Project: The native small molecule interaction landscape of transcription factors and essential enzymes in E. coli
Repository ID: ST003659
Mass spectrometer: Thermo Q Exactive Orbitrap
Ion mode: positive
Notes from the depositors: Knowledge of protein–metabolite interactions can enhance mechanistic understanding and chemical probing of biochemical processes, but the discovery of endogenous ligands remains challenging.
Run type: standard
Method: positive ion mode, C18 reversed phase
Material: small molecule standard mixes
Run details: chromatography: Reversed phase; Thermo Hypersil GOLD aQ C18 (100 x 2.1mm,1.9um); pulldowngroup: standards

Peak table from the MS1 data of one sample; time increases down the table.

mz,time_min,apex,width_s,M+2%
861.956,9.34,3.3e4,8,-
974.899,9.36,5.8e4,17,-
464.373,9.36,4.5e4,37,-
394.256,9.37,4.1e4,9,-
275.164,9.37,3.8e4,30,-
603.522,9.39,1.8e5,9,-
272.951,9.39,5.6e4,9,-
601.527,9.39,5.6e4,8,-
893.939,9.39,5.4e4,20,-
227.127,9.39,4.1e4,34,-
323.916,9.39,3.9e4,21,-
706.494,9.41,2.1e5,8,-
666.687,9.41,1.7e5,10,-
650.656,9.41,1.0e5,11,-
959.064,9.41,5.2e4,38,-
369.319,9.41,5.1e4,13,-
780.942,9.41,5.1e4,4,-
357.209,9.41,5.1e4,36,-
585.532,9.41,5.0e4,7,-
439.382,9.41,4.6e4,20,-
742.496,9.41,4.5e4,29,-
499.827,9.41,4.5e4,21,-
183.062,9.41,4.2e4,48,-
365.194,9.41,4.2e4,36,-
633.603,9.42,1.0e5,8,-
579.546,9.42,6.5e4,11,-
781.942,9.42,5.0e4,34,-
783.938,9.42,4.7e4,13,-
259.115,9.42,4.4e4,9,-
224.986,9.42,4.3e4,46,-
309.326,9.44,2.3e5,11,-
660.489,9.44,2.2e5,8,-
327.337,9.44,6.5e4,12,-
299.305,9.44,5.9e4,10,-
286.931,9.44,5.5e4,7,-
664.671,9.44,5.2e4,7,-
367.282,9.44,5.0e4,33,-
517.371,9.44,4.3e4,6,-
730.352,9.46,2.1e5,8,-
195.101,9.46,5.0e4,53,-
291.230,9.46,4.2e4,19,-
430.914,9.48,1.9e5,5,-
193.131,9.48,1.5e5,6,-
444.337,9.48,5.3e4,23,-
297.167,9.48,3.9e4,13,-
906.259,9.49,8.1e4,6,-
181.084,9.49,4.7e4,9,-
276.946,9.49,3.9e4,10,-
607.565,9.51,1.4e5,16,-
642.603,9.51,6.4e4,16,-
455.226,9.51,4.8e4,18,-
299.258,9.51,3.9e4,8,-
319.045,9.51,3.9e4,14,-
281.099,9.51,3.6e4,6,-
321.204,9.51,3.4e4,9,-
181.086,9.56,4.3e4,18,-
921.971,9.56,3.5e4,8,-
571.461,9.56,3.5e4,11,-
551.503,9.58,1.8e5,11,-
613.565,9.58,1.0e5,19,-
394.256,9.58,4.2e4,10,-
209.190,9.58,4.2e4,10,-
263.125,9.58,4.0e4,8,-
155.107,9.58,4.0e4,16,-
365.286,9.58,3.8e4,14,-
297.204,9.58,3.4e4,16,-
513.419,9.58,3.2e4,7,-
283.188,9.60,4.0e4,24,-
434.169,9.60,3.9e4,7,-
586.541,9.60,3.6e4,5,-
731.491,9.62,3.8e4,14,-
481.474,9.62,3.6e4,11,-
591.583,9.63,2.3e5,20,-
614.568,9.63,5.0e4,15,-
291.157,9.63,3.9e4,16,-
339.345,9.63,3.9e4,10,-
469.329,9.65,4.2e4,8,-
257.151,9.67,3.6e4,20,-
276.946,9.67,3.4e4,14,-
223.132,9.69,3.5e4,9,-
323.916,9.69,3.3e4,7,-
960.068,9.70,3.7e4,8,-
781.942,9.70,3.2e4,5,-
617.512,9.72,8.3e4,11,-
577.519,9.72,5.9e4,8,-
577.568,9.72,5.8e4,9,-
441.210,9.72,3.4e4,10,-
177.128,9.74,3.0e4,12,-
318.957,9.78,3.2e4,10,-
394.354,9.79,3.8e4,9,-
221.190,9.79,3.7e4,9,-
317.173,9.85,3.5e4,12,-
921.972,9.88,3.2e4,11,-
